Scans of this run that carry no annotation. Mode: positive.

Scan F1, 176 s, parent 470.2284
162.094	2
180.101	2
199.123	2
213.100	2
213.138	2
285.121	3
317.151	3
345.145	100
346.147	19
347.154	3
468.245	2
470.228	15

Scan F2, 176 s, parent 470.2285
89.057	3
133.081	3
166.090	5
180.097	3
198.113	2
213.097	3
226.104	3
239.118	2
251.089	2
285.128	3
317.141	4
343.163	4
345.146	100
346.149	15
419.233	3
454.191	2
468.199	4
470.228	14

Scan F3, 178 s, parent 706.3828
124.076	11
150.092	13
164.079	11
180.100	20
249.134	11
273.162	16
285.149	15
325.174	11
343.166	13
346.190	11
357.170	18
359.170	14
384.172	11
415.247	13
458.221	21
459.241	20
466.237	13
706.378	100

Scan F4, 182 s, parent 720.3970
148.074	14
149.083	9
166.087	22
191.082	9
224.118	8
225.125	18
269.140	10
284.135	10
343.164	50
344.163	28
357.163	15
358.178	8
370.167	12
428.245	8
472.246	22
473.251	16
596.316	8
720.399	100

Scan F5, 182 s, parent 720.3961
148.077	10
166.086	7
225.131	6
273.157	3
284.140	6
296.146	3
310.155	4
325.156	3
343.165	15
358.161	3
358.179	4
428.253	5
429.260	4
472.243	11
473.251	6
591.314	4
596.321	3
720.397	100

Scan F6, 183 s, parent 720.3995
148.077	26
166.085	15
225.121	25
263.174	10
269.128	11
274.157	10
284.133	18
310.155	15
325.158	16
343.166	30
357.165	15
358.176	15
428.256	13
454.229	13
472.246	15
597.327	11
718.402	10
720.394	100

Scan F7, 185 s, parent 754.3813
148.075	10
166.085	13
225.123	15
248.135	9
273.161	10
283.141	13
298.150	8
301.151	16
343.165	71
344.173	18
357.173	8
358.165	13
370.176	12
463.238	9
466.233	15
506.229	23
507.242	9
754.382	100

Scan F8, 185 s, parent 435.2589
116.067	4
122.068	4
137.069	5
151.121	29
153.064	3
153.133	3
178.085	3
179.117	9
183.119	3
207.112	100
208.116	10
229.155	21
289.096	3
292.209	6
293.193	3
293.213	4
320.193	5
321.192	3

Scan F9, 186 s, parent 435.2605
91.055	9
133.089	7
151.122	37
164.065	7
179.119	9
207.090	18
207.115	100
208.113	8
229.152	47
230.137	15
256.145	7
275.135	8
292.200	11
293.221	8
320.164	9
350.330	7
366.269	8
399.331	10

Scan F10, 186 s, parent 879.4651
343.165	29
374.183	16
375.201	19
376.199	14
434.201	15
435.210	16
448.220	25
463.241	12
464.256	12
506.237	14
507.235	54
508.245	26
509.266	14
515.295	11
631.312	100
632.314	43
633.325	13
879.465	82

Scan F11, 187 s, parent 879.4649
211.122	14
300.145	13
316.170	14
343.165	31
345.182	14
374.186	21
375.195	19
376.197	25
390.225	20
434.205	27
448.223	17
449.227	17
506.227	43
507.229	38
508.249	28
631.311	100
632.319	42
879.470	62

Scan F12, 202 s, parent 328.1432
179.074	4
185.058	4
193.059	3
201.088	4
208.101	3
209.106	3
215.110	8
238.110	12
245.120	7
268.124	5
276.084	3
281.212	4
289.130	5
293.112	3
298.131	49
299.132	7
310.125	5
328.141	100

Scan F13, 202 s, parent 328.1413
97.100	3
188.922	3
193.076	7
197.081	5
201.095	9
202.097	3
205.079	4
238.109	6
261.071	3
268.124	11
269.128	10
274.039	3
279.990	3
285.273	8
298.130	47
299.125	6
305.140	10
328.142	100

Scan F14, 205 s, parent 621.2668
211.127	21
297.154	14
333.184	15
343.166	100
344.170	39
346.188	19
427.079	14
464.212	14
465.212	14
466.110	16
467.113	22
526.134	48
528.142	39
529.125	15
530.130	35
531.140	15
589.305	39
591.311	63

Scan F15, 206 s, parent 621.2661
343.164	100
344.172	45
346.194	25
348.206	19
423.095	20
464.217	41
465.225	35
526.124	82
527.137	35
528.136	70
529.139	35
530.133	42
546.161	18
589.300	47
590.310	33
591.318	94
592.324	54
593.328	28

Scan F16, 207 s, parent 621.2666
211.123	14
343.164	100
344.171	28
346.192	22
464.218	28
465.227	31
466.231	31
467.242	13
526.130	74
527.135	17
528.132	54
529.127	19
530.130	22
531.133	14
589.299	39
590.304	20
591.316	92
592.320	26

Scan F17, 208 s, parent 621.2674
343.163	100
344.163	19
346.194	31
409.087	15
464.217	20
465.221	23
466.231	20
467.109	20
469.114	13
526.131	84
527.133	14
528.130	38
529.129	20
530.127	19
589.298	37
590.299	13
591.319	35
592.322	16

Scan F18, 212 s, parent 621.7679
211.124	18
343.164	100
344.170	26
346.196	22
407.097	16
409.091	15
464.214	17
465.222	24
471.112	14
526.132	69
527.143	16
528.129	43
529.133	27
530.132	32
532.138	16
589.304	39
591.320	43
592.328	17

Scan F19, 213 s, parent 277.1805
83.085	3
91.053	3
115.056	3
116.068	3
117.070	6
145.061	18
161.060	3
162.069	10
175.074	7
177.090	100
178.097	10
221.071	3
227.153	4
258.143	3
259.174	17
264.165	3
267.160	3
277.180	4

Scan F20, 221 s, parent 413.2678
95.045	7
120.078	5
121.064	7
130.049	10
176.148	5
215.182	7
229.198	4
237.194	8
249.158	8
253.114	3
301.056	4
318.142	8
335.251	5
357.273	11
369.248	9
394.088	5
398.651	7
413.267	100

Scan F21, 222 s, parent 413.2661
105.066	4
117.061	4
123.041	7
131.087	6
196.140	5
201.163	3
247.169	5
261.165	4
262.195	7
388.216	4
397.283	4
411.266	7
413.270	100

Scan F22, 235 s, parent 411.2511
98.102	3
128.063	3
136.115	5
139.111	3
145.102	4
153.069	4
157.019	4
158.107	3
167.064	5
187.035	4
203.145	3
227.179	3
274.136	3
281.121	3
344.019	3
353.034	3
353.228	4
411.248	100

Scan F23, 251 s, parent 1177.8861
161.132	3
195.137	3
215.178	4
221.152	3
229.196	2
247.170	3
321.259	2
339.269	7
357.279	100
358.281	27
359.285	3
375.291	9
376.290	2
767.584	3
768.587	2
785.593	41
786.595	18
787.600	4

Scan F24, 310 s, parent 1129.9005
121.100	4
135.117	8
149.134	6
163.149	4
177.163	3
195.138	7
231.214	3
245.229	5
249.186	7
263.199	9
323.275	8
341.285	12
342.285	4
359.295	100
360.299	31
361.307	4
753.610	8
754.607	7

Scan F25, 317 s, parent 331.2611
137.134	10
149.134	16
198.073	11
229.008	7
268.294	15
273.250	9
274.288	9
280.995	6
291.098	11
303.058	10
312.326	39
313.329	6
329.238	9
331.259	100

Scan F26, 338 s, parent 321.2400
109.101	7
278.020	6
311.675	6
319.166	5
321.237	100

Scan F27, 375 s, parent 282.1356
160.066	4
171.142	4
180.191	4
194.081	5
207.087	7
209.081	4
215.099	5
222.114	8
231.118	9
241.125	45
242.131	8
243.125	20
244.129	5
245.200	4
250.131	12
252.127	100
264.124	19
282.137	40

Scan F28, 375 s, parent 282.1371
124.039	8
141.061	7
199.070	9
201.090	6
207.089	10
214.101	8
233.102	7
234.115	7
241.116	28
242.131	11
243.124	14
247.256	8
252.125	100
252.160	8
253.148	10
257.108	8
264.128	49
282.139	67

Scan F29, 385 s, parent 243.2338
81.071	9
83.054	7
85.101	14
89.061	5
90.047	8
97.099	6
99.074	6
99.116	5
103.077	7
117.089	14
117.978	6
124.019	8
125.095	7
165.144	6
173.157	14
207.161	6
232.038	6
243.233	100

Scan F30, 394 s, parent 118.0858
94.946	5
118.085	100

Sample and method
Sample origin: Homo sapiens
Instrument: maXis
Material: feces
Clinical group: healthy
Extract: methanol-water (1:1)
Method: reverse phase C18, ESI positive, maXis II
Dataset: twin study
Keywords: fecal, NAFLD, twins
MassIVE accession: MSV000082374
